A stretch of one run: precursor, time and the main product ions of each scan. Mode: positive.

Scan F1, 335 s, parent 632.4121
strong (>30%): 355.2630 356.2646 373.2734
medium (5-30%): 337.2504 374.2809 410.2513 428.2709 431.2796 432.2807 437.2687 447.2347 465.2509 466.2554 467.2646 483.2633 623.4010
weak (<5%): 230.0127 245.1574 246.1561 273.1888 319.2376 320.2413 338.3170 355.0378 355.3099 392.2792 394.6924 401.2599 410.2042 417.2151 419.7563 429.2365 448.2525 605.3881 605.9066 623.9078

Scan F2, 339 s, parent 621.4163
strong (>30%): 621.4176
medium (5-30%): 109.0998 132.8251 141.0565 146.9675 165.0858 167.2022 171.1086 199.1832 211.0942 224.1181 225.0983 243.1149 244.1086 247.1211 285.2056 328.0493 339.2321 354.8022 360.2334 411.2400 413.3510 429.1476 431.2827 443.2586 447.2307 456.2127 475.3022 495.2606 531.0494 540.0211 553.2603 566.3917 577.2341 582.3316 603.0043

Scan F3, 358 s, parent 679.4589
strong (>30%): 679.4575
medium (5-30%): 98.0656 133.0589 133.0979 136.0727 141.8415 142.9374 185.1080 237.0789 243.0818 259.0840 271.1069 284.1928 286.1969 327.1068 346.2058 353.0522 358.2066 371.0741 403.7086 413.3391 495.3935 511.7551 512.0069 527.2087 545.2013 569.0397 574.0390 574.2534 602.3800 604.8512 607.0875 616.3944 622.9559 655.2764 672.2533

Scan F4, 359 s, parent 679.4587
strong (>30%): 679.4568
medium (5-30%): 69.8918 84.0540 102.0601 109.8860 110.0695 111.0749 160.0925 160.1152 195.1721 202.1199 233.1619 239.0108 246.9210 296.2920 300.2055 353.2499 355.0792 355.2103 399.1679 421.3059 422.9682 445.2881 454.2784 455.2025 456.2733 461.3004 477.2758 497.2131 502.3637 505.9924 523.1993 535.8331 544.0596 580.3567 641.4125

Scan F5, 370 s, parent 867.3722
strong (>30%): 453.1672
medium (5-30%): 203.1042 437.1881 454.1711 455.1697
weak (<5%): 118.0528 154.0835 204.1229 227.0769 241.0465 244.1054 245.1095 265.1922 284.0987 314.1721 330.9828 339.2613 345.8505 378.7523 389.2264 438.1985 445.3067 446.3009 455.2515 456.1693 456.8071 482.3093 488.8754 606.8322 607.4102 628.0611 703.2264 715.4720 767.4099 838.0978 865.6907

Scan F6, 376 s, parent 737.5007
strong (>30%): 737.5041
medium (5-30%): 133.0863 136.0795 184.1004 222.0871 226.1163 233.1801 246.9772 250.0890 269.1985 288.1469 298.1631 330.0394 335.0527 373.2364 396.1789 422.2529 425.2318 437.1954 438.1942 453.1689 469.9604 486.7678 511.2509 521.2458 524.3683 544.1985 568.9772 576.8156 587.7980 590.8768 592.2305 634.9894 672.2988 677.2094 723.4268

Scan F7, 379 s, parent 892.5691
strong (>30%): 500.2740 501.2800
medium (5-30%): 105.0721 163.1147 185.1456 187.1145 257.2265 269.2213 285.2221 328.2650 359.2572 381.3484 382.2612 399.2034 404.1395 415.2710 416.2777 417.2679 452.2383 468.0575 482.2616 483.2631 494.3248 496.2354 498.2609 499.7470 502.2869 505.2233 521.3093 540.3036 541.3040 580.2750 581.2953 588.7670 801.0133 888.3777

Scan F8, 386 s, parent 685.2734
strong (>30%): 337.2713 349.0104 531.2655 685.2690
medium (5-30%): 82.0990 109.0645 159.1156 176.9895 195.0026 241.7631 251.0205 256.9619 269.0386 270.0472 274.9701 276.1078 299.2007 330.9968 332.0070 338.2734 339.2821 343.1903 350.0101 351.0122 357.2776 361.2714 364.9723 440.2169 521.1315 523.2039 532.2758 593.2218 656.1881 667.2675 668.2706 683.4002

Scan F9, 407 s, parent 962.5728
strong (>30%): 313.2733 454.2916 455.2958
medium (5-30%): 184.0700 314.2770 393.2373 436.2803 456.2994 496.3378 497.3381 504.3180 518.3256 519.3250
weak (<5%): 155.0135 162.9572 167.8014 216.0576 219.2286 313.3689 315.2827 361.6603 394.2369 402.9253 437.0482 437.2859 442.2874 454.3917 456.3323 457.3134 466.3343 495.2863 495.4323 498.3448 504.4102 505.3093 520.3248

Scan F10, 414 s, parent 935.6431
strong (>30%): 496.3381 497.3384
medium (5-30%): 104.1050 120.0787 160.9992 184.0743 197.1264 216.0616 313.2671 339.3088 386.2397 410.3816 434.9276 445.4414 462.3083 470.1716 478.3236 479.3408 480.3068 485.2565 498.3531 518.3164 522.3522 526.0585 544.3370 545.3379 547.1332 592.3480 615.2838 616.1797 618.3594 658.4648 686.2408 738.1776 771.0373 933.2423

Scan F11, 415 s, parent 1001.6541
strong (>30%): 184.0732 522.3537
medium (5-30%): 104.1088 184.1007 185.0762 339.2856 459.2546 460.2454 480.3072 496.3379 504.3395 518.3208 519.3201 520.3261 523.3591 523.4218 524.2756 524.3615 544.3361 545.3359
weak (<5%): 95.0922 247.1272 290.0566 413.7347 435.3464 478.3204 481.3467 494.4996 506.2875 510.3748 518.2097 518.2504 521.3491 522.0677 529.3600 758.6516

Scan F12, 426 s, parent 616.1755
strong (>30%): 557.1594 616.1741
medium (5-30%): 84.0886 104.1096 137.0994 140.0690 141.0777 167.9767 177.1069 184.0734 233.1255 237.9241 244.1736 251.1243 283.0175 292.3055 304.9044 309.1712 310.2802 320.1832 341.1347 342.2003 361.1505 380.1927 387.2836 391.2643 452.0187 463.2021 471.4311 502.2433 557.2851 561.1665 581.0560 601.1651 614.1896 614.4655

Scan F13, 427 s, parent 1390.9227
strong (>30%): 464.3137
medium (5-30%): 465.3160 466.3222 927.6140 928.6226 929.6351
weak (<5%): 255.2235 264.9171 302.3482 355.4277 362.1297 363.7505 388.6697 435.9357 446.3062 460.2763 460.3488 462.2444 462.4341 462.8130 463.6601 464.0754 464.4609 465.3996 467.3213 468.3046 497.3373 508.3793 567.5133 574.1481 583.2000 815.7195 927.7490 927.9427 930.6235 1390.9120

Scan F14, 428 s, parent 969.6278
strong (>30%): 506.3609 508.3734 510.3553
medium (5-30%): 104.1065 327.2899 402.4910 464.3106 487.2969 493.1082 502.2879 502.3355 507.3587 508.2808 509.2766 509.3772 509.4278 511.2800 511.3632 511.4700 522.3661 530.3658 548.3841 570.3445
weak (<5%): 184.0741 292.2975 357.2437 360.2747 460.4468 470.4390 496.3447 504.5759 504.9555 506.8020 518.3262 530.3988 844.4514

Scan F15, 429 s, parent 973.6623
strong (>30%): 506.3611 508.3743 510.3544 511.3538
medium (5-30%): 104.1049 184.0737 286.8593 326.3517 387.7412 407.3668 464.3176 465.3067 486.2914 496.4064 506.4069 506.4572 507.3625 508.2806 509.2728 509.3802 512.3635 529.3461 532.3272 546.3382 548.4084
weak (<5%): 104.1246 150.8313 278.2388 314.9263 463.3816 472.2902 492.3976 510.4467 511.2805 515.0467 533.3372

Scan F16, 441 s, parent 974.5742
strong (>30%): 184.0719 341.3036 342.3082 421.2685 508.3031 524.3723 526.3148
medium (5-30%): 88.0385 98.9830 106.0514 123.0374 155.0081 183.8039 187.0440 220.1718 242.0785 260.0509 268.0388 343.3193 344.2953 354.3007 401.3434 413.9008 431.2886 506.3639 509.2973 520.3752 522.3535 524.4325 525.3823 526.3898 527.3160 536.3627 548.2861 854.5037 970.6696

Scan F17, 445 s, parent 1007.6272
strong (>30%): 341.3040 482.3240 524.3693 526.2863
medium (5-30%): 184.0757 342.3099 343.3192 343.3524 421.2712 464.3128 465.3141 483.3254 483.3749 484.3257 504.3135 504.3531 505.2997 508.3058 525.3727 527.2913
weak (<5%): 106.0526 234.1830 324.1795 341.3660 344.3992 401.8891 421.3672 424.2202 461.2657 463.2964 509.2933 527.4081 528.0850 548.2778 551.3962 1003.6156

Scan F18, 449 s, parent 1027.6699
strong (>30%): 546.3516 547.3553
medium (5-30%): 104.1005 105.1110 169.9742 183.0179 185.0025 357.3154 407.8208 484.3023 487.2827 487.3474 488.2929 489.2890 505.3446 508.3430 508.4326 524.3701 526.3873 544.4049 544.5190 547.4220 547.4592 548.3684 549.3635 550.3280 550.4726 550.5985 616.3696 651.4400 897.4907 907.4634 946.4978 1025.5233 1025.8480
weak (<5%): 466.3180

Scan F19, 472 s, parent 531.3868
strong (>30%): 531.3858
medium (5-30%): 82.9496 117.9298 143.0124 144.0231 150.0537 156.9617 164.9294 176.9908 181.0226 199.9836 207.9579 239.0233 253.9677 264.2758 310.2035 315.1808 316.1839 322.7175 325.9968 333.2617 341.3062 345.1709 349.2267 353.3436 357.1539 361.1471 361.2378 365.2955 373.0410 384.1724 395.3687 415.2812 471.2719 486.1897 501.2954

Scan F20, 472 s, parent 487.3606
strong (>30%): 487.3614
medium (5-30%): 90.9741 97.0250 113.0615 123.1191 155.0103 195.0972 203.1501 219.1672 221.1020 232.9436 253.1036 267.2227 268.9673 297.2100 315.1585 316.1662 316.1945 321.2052 321.2301 367.0110 380.1698 382.3006 389.2267 390.9699 421.0860 429.2178 443.6983 445.2785 473.3109 479.1846 485.2916 485.3397
weak (<5%): 313.2077 362.2397 485.0420

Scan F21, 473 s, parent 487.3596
strong (>30%): 487.3595
medium (5-30%): 111.1167 120.9647 124.0891 125.0698 134.1409 137.0761 153.0316 169.1225 183.0392 185.0807 191.0341 228.8957 279.2711 282.2221 289.2548 298.2696 299.1284 309.9861 315.2051 317.0359 318.9785 321.2654 322.2531 323.2530 325.1858 344.0229 345.2074 350.0403 371.1770 410.2325 428.2130 445.2778 467.2538 469.3013 478.7577

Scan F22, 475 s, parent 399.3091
strong (>30%): 399.3074
medium (5-30%): 93.0668 98.0163 107.0930 115.0399 124.9966 129.0741 135.0473 142.1897 145.0651 145.0962 159.9819 173.1324 185.1322 197.1349 199.0289 203.0565 203.1755 204.9987 205.1097 223.1401 237.1522 251.1276 256.2026 269.1204 280.2721 296.2897 297.2372 298.3006 311.1879 329.1050 343.2125 344.1891 348.9703 396.7174 397.2521

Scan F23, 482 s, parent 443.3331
strong (>30%): 443.3344
medium (5-30%): 79.0567 131.0804 173.0930 179.0460 182.0428 187.1445 192.0217 196.1034 210.0412 219.1317 232.1128 255.0806 279.2147 296.3501 297.1823 300.2330 302.1304 313.2917 341.1971 359.2227 362.1334 387.2249 389.3793 395.2892 399.2234 399.3784 421.7425 427.3825 440.5380 441.1974 441.3056

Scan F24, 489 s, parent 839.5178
strong (>30%): 431.2526
medium (5-30%): 432.2566 433.2608
weak (<5%): 134.9896 191.0040 195.0611 214.9995 219.1407 322.9782 326.3235 330.3829 376.4465 393.3672 399.2317 421.2331 422.2656 428.0982 430.8872 431.1596 431.4940 431.9814 434.2729 434.8368 435.0068 435.0548 438.2924 454.2390 483.1132 492.9894 540.2692 686.9232 748.4211 785.3836 819.3746 836.5452 837.0340

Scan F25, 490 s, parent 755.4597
strong (>30%): 453.2349
medium (5-30%): 184.0683 242.2840 431.2480 431.3167 454.2397 455.2449
weak (<5%): 141.0897 157.1187 172.0592 185.0756 219.1026 303.2098 316.0709 336.2806 359.1454 361.0830 377.2879 380.9184 391.0211 395.0132 419.3299 421.2266 422.1923 422.2249 426.7505 432.2602 441.2357 448.2111 453.3020 456.2614 460.3834 571.2231 655.4801 724.1981 752.4457

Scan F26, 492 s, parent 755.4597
strong (>30%): 453.2342 454.2370
medium (5-30%): 140.0621 148.0154 169.0298 184.0710 216.0591 239.0942 242.2852 321.8541 328.1505 343.2681 349.2344 350.2641 353.4185 366.2081 381.2498 401.2704 403.2816 421.2147 431.2532 432.2633 455.1099 455.2428 462.2066 472.2869 479.1849 491.7945 494.3413 572.4402 573.1966 607.3033 613.5209 673.3416 715.1487 753.2367

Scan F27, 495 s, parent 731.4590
strong (>30%): 453.2343
medium (5-30%): 117.0744 126.0880 155.0821 173.0984 184.0682 184.0871 311.1916 320.1728 321.2318 322.2356 326.1691 343.2126 391.3237 421.2017 422.2084 423.2135 431.2520 432.1797 432.2590 433.2509 447.2183 447.2645 448.2530 450.9970 453.1476 453.2942 453.3257 454.2377 455.2414 456.2408 503.3402 656.0601 727.9847 729.3637 731.4643

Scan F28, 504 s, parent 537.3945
strong (>30%): 537.3950
medium (5-30%): 169.0219 170.9657 181.0654 183.1308 191.1799 240.1062 261.0361 283.2791 286.9775 289.0793 295.1982 299.3006 353.2538 369.2093 371.3190 391.2096 391.2803 419.2278 447.2728 449.2130 457.3428 458.3338 477.2737 498.1979 501.3708 532.7686 534.3206 535.4515
weak (<5%): 333.1709 479.2584

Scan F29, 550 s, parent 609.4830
strong (>30%): 327.2248
medium (5-30%): 123.0418 143.9825 155.0126 169.1561 181.0492 184.0742 221.0013 221.0811 227.1231 242.3073 262.2449 265.2440 265.2828 266.0701 299.1078 303.2233 323.1458 328.2288 329.2293 343.3191 357.1385 363.2918 377.3763 384.2227 423.0785 423.3755 424.3881 436.4214 463.0695 503.3621 522.3403 529.4199 563.4055 593.2857 606.4266

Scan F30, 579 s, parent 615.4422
strong (>30%): 615.4464
medium (5-30%): 89.0579 134.9987 136.0981 148.0369 167.7964 209.0887 212.0511 213.1060 226.2149 251.0487 253.2140 269.2213 284.2695 288.9844 291.0053 313.2988 321.2832 325.1106 338.2148 372.2156 375.3169 399.7757 402.3194 404.9512 433.9001 450.9965 461.2661 473.2715 497.1554 519.3098 521.0780 566.4150 578.6960 600.4926 611.5862

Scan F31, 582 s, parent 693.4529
strong (>30%): 693.4556
medium (5-30%): 115.0731 172.1372 190.9004 193.1086 203.1386 211.0938 212.0917 219.0964 242.0815 261.1645 311.1404 311.2615 328.2148 332.1266 355.2515 358.1423 361.2526 397.2679 437.2068 437.3896 438.2188 448.3663 475.0377 479.3322 484.4420 505.3468 507.3706 528.2037 595.4521 612.5799 617.0800 634.8895 690.5536 691.1389 691.4762

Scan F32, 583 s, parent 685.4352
strong (>30%): 685.4333
medium (5-30%): 184.0700 227.1247
weak (<5%): 147.0011 154.0267 155.0497 162.0958 162.9016 177.1175 204.1427 211.1287 241.0742 242.2856 353.0219 364.6571 371.2473 397.2206 415.2377 429.3001 475.2152 483.3605 491.8289 494.0753 495.2646 496.2579 509.7867 512.2133 528.6971 532.0344 553.2459 605.8922 609.3935 622.3946 643.4025 654.4348 665.4638

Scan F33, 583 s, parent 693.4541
strong (>30%): 693.4530
medium (5-30%): 87.0452 155.1042 171.1060 211.0931 227.1283 249.1500 272.2599 280.2885 349.3044 353.1564 357.1363 359.2189 367.3343 415.2646 437.2141 438.3461 483.3674 505.3498 506.3446 542.2249 545.7067 552.0403 564.9446 617.5095 691.4508 691.5075
weak (<5%): 153.0562 183.0608 242.2870 293.1694 416.2454 438.2088 497.4746 527.0118 550.0151

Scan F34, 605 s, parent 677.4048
strong (>30%): 495.2668 551.3290 607.3915 663.4540
medium (5-30%): 119.0854 162.9803 173.9179 176.1349 265.1891 341.1313 375.1516 393.9113 435.5002 436.0189 439.2791 480.0115 482.1086 483.3621 496.2701 541.2952 544.7462 552.3339 552.4470 606.2449 607.1312 607.3026 608.3880 608.4936 613.4020 630.2302 663.5172 663.5811 664.4545 675.4370 675.5193 677.4039

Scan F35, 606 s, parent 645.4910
strong (>30%): 645.4891
medium (5-30%): 80.9468 157.0016 174.1515 178.0555 184.8945 185.0188 202.0128 208.9798 249.1378 284.8098 300.8090 348.1615 365.2576 369.7849 403.7207 413.2584 426.9066 441.3401 443.1167 454.2494 457.2666 461.8817 465.3615 477.0116 481.2480 481.2791 536.9847 541.1940 575.1732 601.5023 604.4017 609.3574 642.9374 643.3832 643.5518

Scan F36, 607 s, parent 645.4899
strong (>30%): 645.4836
medium (5-30%): 115.0805 177.1124 205.1040 205.1581 214.1493 227.1339 242.2920 273.0939 283.2618 284.1357 313.2815 361.1395 364.1148 381.1548 391.0248 393.3041 406.1766 416.2133 416.3999 430.2891 435.1602 468.3893 477.3543 481.2588 489.3109 505.8139 526.3873 543.2673 545.9161 587.5095 604.3719 623.4370 627.3443 643.3475 643.4773

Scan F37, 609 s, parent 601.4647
strong (>30%): 601.4683
medium (5-30%): 95.0476 142.8968 149.0204 165.0090 174.0489 178.1189 191.8950 196.0032 206.2042 213.0480 214.9906 250.8534 267.1086 270.9723 283.1812 301.0602 315.1310 362.9962 367.2733 371.1961 371.2535 381.2010 389.3309 403.2329 432.9771 436.3298 457.9845 465.4379 504.7588 527.4180 563.3392 599.0078 599.3858 599.5479 599.8984

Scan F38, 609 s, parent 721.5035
strong (>30%): 551.3293 607.4052 663.4525 685.4304
medium (5-30%): 87.0439 117.0872 184.0739 186.0772 190.8967 223.8799 229.1393 250.1833 258.1534 290.1107 327.8942 361.2486 378.2957 398.3341 399.2400 423.1029 437.2189 440.2142 495.2658 547.1052 552.3378 585.8381 606.1123 608.3896 609.5183 640.9038 663.5818 664.4296 664.4631 685.5789 719.4563 719.4869

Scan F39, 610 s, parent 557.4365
strong (>30%): 557.4396
medium (5-30%): 124.0847 132.1042 144.9668 148.9767 151.0584 154.0686 155.0373 157.0985 176.0609 184.8887 217.0415 281.1011 284.8110 289.1736 290.2190 295.2833 306.1864 317.2837 327.1926 333.8893 340.4081 343.2195 373.1403 397.3310 401.1678 457.2762 459.3723 501.4282 504.4060 511.4351 515.3220 550.2061 554.3332 554.8787 555.3676

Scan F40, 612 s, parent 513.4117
strong (>30%): 513.4120
medium (5-30%): 96.9192 107.9691 133.0863 152.1453 153.1276 168.9236 185.0917 216.9187 253.8890 302.9984 304.2766 345.0599 370.0598 374.3819 374.6512 469.3102 489.8210 508.1277 511.3432 511.4040
weak (<5%): 137.0553 181.0546 190.9024 226.2210 256.2599 316.8026 363.1026 389.2618 426.8117 427.2964 453.2369 455.1900 467.4260 469.3674 471.2760

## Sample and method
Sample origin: Mus musculus
Mass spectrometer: maXis
Study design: Metabolomes of organs from germ-free and specific pathogen free female mice were profiled to see how the microbiota shapes the chemistry of many body sites. Tissues were extracted with ethanol-water or methanol-water, with blanks and pooled mixes included.
Preparation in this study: Tissue and swab extracts in ethanol-water (9:1) or methanol-water (1:1) with sulfa drug internal standards; reverse phase C18 LC-MS, ESI positive, maXis impact HD QTOF.
Extract: ethanol-water (9:1)
Health: healthy
Method: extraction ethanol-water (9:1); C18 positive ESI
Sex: female
Genotype: specific pathogen free
Study: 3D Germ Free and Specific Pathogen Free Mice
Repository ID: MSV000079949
